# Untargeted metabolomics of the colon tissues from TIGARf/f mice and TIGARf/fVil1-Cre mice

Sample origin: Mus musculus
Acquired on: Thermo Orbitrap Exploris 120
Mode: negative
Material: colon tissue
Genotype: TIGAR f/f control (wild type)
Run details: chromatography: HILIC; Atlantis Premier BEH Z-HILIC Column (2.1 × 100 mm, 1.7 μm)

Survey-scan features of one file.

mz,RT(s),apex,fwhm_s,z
128.0353,309,5.0e5,1,-
428.0585,309,4.9e5,4,1
191.0195,310,1.5e6,2,-
179.0561,310,1.5e6,4,-
200.0564,310,1.4e6,4,1
334.0716,310,1.3e6,2,1
216.9812,310,5.1e5,2,-
697.1034,310,3.6e5,3,-
246.0442,310,3.5e5,7,-
87.0087,310,1.8e6,2,-
128.0353,310,1.4e6,2,-
168.9893,310,1.3e6,4,-
110.9853,310,1.1e6,1,-
369.0781,310,5.2e5,2,1
679.1059,310,4.1e5,5,1
85.0295,310,8.9e5,3,-
74.0247,310,7.3e5,3,-
675.1214,310,1.3e6,3,1
657.1242,310,1.2e6,5,-
191.0197,311,2.4e6,3,-
89.0244,311,2.0e6,2,-
613.1600,311,7.8e5,2,-
418.0752,311,3.6e5,2,-
347.0523,311,3.2e5,3,-
406.0014,311,1.0e6,4,-
325.9910,311,6.8e5,4,-
673.0984,311,4.8e5,5,1
87.0087,311,2.3e6,1,-
143.0462,311,2.1e6,4,-
177.0339,311,1.4e6,2,-
651.1165,311,9.4e5,3,1
76.5195,311,6.4e5,3,-
335.0649,311,4.2e5,3,-
228.0990,311,3.6e5,3,-
307.0745,311,2.8e6,4,-
87.0088,311,2.2e6,6,-
128.0353,311,2.0e6,4,-
160.0074,311,1.9e6,3,-
304.0611,311,3.7e5,4,-
574.1556,311,3.6e5,2,-
124.0074,311,3.3e5,4,-
242.0783,311,3.1e5,3,-
147.0299,312,1.3e6,5,-
344.0317,312,1.2e6,4,1
201.0710,312,1.1e6,3,1
210.0884,312,9.5e5,4,1
179.0462,312,9.3e5,3,-
460.0250,312,5.0e5,3,-
203.0822,312,4.6e5,2,-
128.0353,312,1.7e6,1,-
161.0455,312,2.3e6,2,1
440.0507,312,4.5e5,3,-
89.0244,313,2.0e6,2,-
74.0247,313,7.6e5,8,-
264.9340,313,7.1e5,2,-
188.9626,313,5.4e5,2,-
686.0994,313,5.2e5,3,-
282.9445,313,4.9e5,2,-
178.8843,313,4.3e5,4,-
196.8949,313,2.1e6,5,-
101.0244,313,8.9e5,9,-
210.9105,313,7.8e5,5,-
99.0451,313,6.0e5,2,-
462.0326,313,5.4e5,2,1
161.0456,313,2.7e6,2,-
141.0169,313,2.0e6,3,-
340.0579,313,3.2e5,3,-
168.9893,314,1.2e6,2,-
321.1303,314,3.0e6,4,1
147.0299,314,1.2e6,1,-
969.1852,314,5.5e5,4,1
112.0517,314,1.3e6,5,-
366.0494,314,5.0e5,4,-
89.0244,314,2.0e6,1,-
774.0943,314,1.4e6,3,1
796.0762,314,6.7e5,2,1
174.0230,314,6.3e5,3,-
85.0295,314,4.7e5,3,-
270.0031,314,3.5e5,5,-
165.0404,315,8.4e5,7,-
73.5673,315,6.9e5,1,-
319.0744,315,4.7e5,4,-
443.1256,315,3.9e5,5,-
562.0358,315,1.2e6,3,1
684.0835,315,1.0e6,3,1
418.0014,315,8.8e5,3,1
744.1051,315,6.3e5,3,1
578.0095,315,3.8e5,3,1
87.0087,315,1.9e6,1,1
132.0125,315,4.3e5,3,-
165.0404,316,1.4e6,1,-
304.0787,316,1.4e6,5,-
664.1065,316,1.3e6,4,-
307.1147,316,1.2e6,4,1
280.0496,316,9.3e5,2,-
245.1143,316,7.1e5,4,-
413.0802,316,5.5e5,4,-
225.0616,316,2.2e6,3,-
335.0749,316,9.4e5,2,1
99.0088,316,8.4e5,8,-
712.2893,316,7.0e5,4,1
270.0290,316,6.2e5,2,-
388.0645,316,5.4e5,5,-
351.0563,316,4.8e5,2,-
853.1186,316,4.4e5,3,-
132.0302,316,2.1e6,1,-
232.0827,316,1.0e6,3,-
195.0510,317,2.9e6,4,-
298.0238,317,2.5e6,6,1
231.0986,317,2.3e6,2,1
993.6559,317,1.5e6,2,2
134.0472,317,1.0e6,9,-
425.0802,317,7.9e5,2,-
119.0350,317,7.5e5,3,-
135.0299,317,4.7e5,6,-
255.0722,317,4.6e5,2,-
847.1107,317,4.5e5,3,-
386.0425,317,4.4e5,2,-
1004.6468,317,3.8e5,2,-
129.0194,317,3.2e6,5,1
87.0087,317,3.0e6,6,-
147.0299,317,3.0e6,7,1
246.9918,317,2.7e6,3,-
111.0088,317,2.2e6,8,-
101.0244,317,1.5e6,7,-
253.0500,317,1.3e6,3,-
85.0295,317,1.2e6,5,-
83.0138,317,6.4e5,3,-
337.0631,317,5.8e5,3,-
100.0404,317,4.4e5,4,-
831.1370,317,2.2e6,3,1
103.0037,317,1.0e6,11,-
316.0843,317,6.2e5,3,-
396.0601,317,6.1e5,5,-
120.0125,317,4.6e5,2,-
408.0112,317,4.5e5,3,-
932.6319,317,3.8e5,2,2
432.5761,317,3.1e6,5,2
273.0262,317,2.6e6,4,-
580.1219,317,1.8e6,4,1
245.9712,317,6.5e5,4,-
556.0838,317,6.2e5,2,-
103.0531,317,3.4e5,1,-
184.0017,317,3.2e5,2,-
183.9707,318,1.7e6,4,1
687.1067,318,1.2e6,2,-
331.0550,318,6.8e5,2,-
541.1173,318,6.7e5,4,-
578.1237,318,5.2e5,4,-
866.1601,318,1.7e6,4,-
795.1394,318,4.9e5,3,-
129.0324,318,4.2e5,2,-
174.0772,318,3.4e5,3,-
168.0278,318,2.3e6,4,-
936.1468,318,2.0e6,3,1
214.0721,318,1.8e6,2,-
96.9696,318,1.7e6,3,-
808.1183,318,1.6e6,5,1
204.0513,318,1.1e6,2,-
175.0248,318,7.2e5,10,-
73.0295,318,5.2e5,13,-
272.7316,318,4.8e5,4,-
350.0165,318,3.5e5,3,-
172.0615,318,3.1e5,3,-
201.0710,318,2.5e6,4,1
958.1287,318,8.6e5,2,-
165.9602,318,6.0e5,4,-
278.0516,318,3.6e5,5,-
156.9364,318,3.6e5,4,-
442.0728,319,1.9e6,2,-
867.1627,319,5.3e5,4,-
606.9174,319,4.2e5,4,-
464.0548,319,6.3e5,3,-
98.0248,319,5.4e5,7,-
273.3459,319,4.3e5,3,-
301.0654,319,2.9e6,3,-
569.0653,319,2.6e6,2,-
110.9853,319,1.6e6,4,-
262.0393,319,1.6e6,4,-
306.0289,319,1.4e6,4,-
291.0374,319,8.5e5,5,-
133.0273,319,8.0e5,3,-
351.0147,319,6.9e5,4,-
244.0285,319,6.2e5,3,-
353.0038,319,5.8e5,2,-
273.3431,319,4.9e5,4,-
173.0092,319,4.5e5,11,-
735.1769,319,4.2e5,3,-
473.0506,319,4.0e5,2,-
323.0473,319,3.8e5,4,-
403.5551,320,2.9e6,4,2
241.0119,320,1.7e6,2,-
843.1105,320,7.0e5,2,-
724.0848,320,6.7e5,2,-
272.7331,320,5.3e5,1,3
444.0309,320,5.0e5,2,-
336.0010,320,4.4e5,3,-
220.0827,320,3.5e5,1,-
343.0188,320,1.0e6,3,-
865.0918,320,8.0e5,1,-
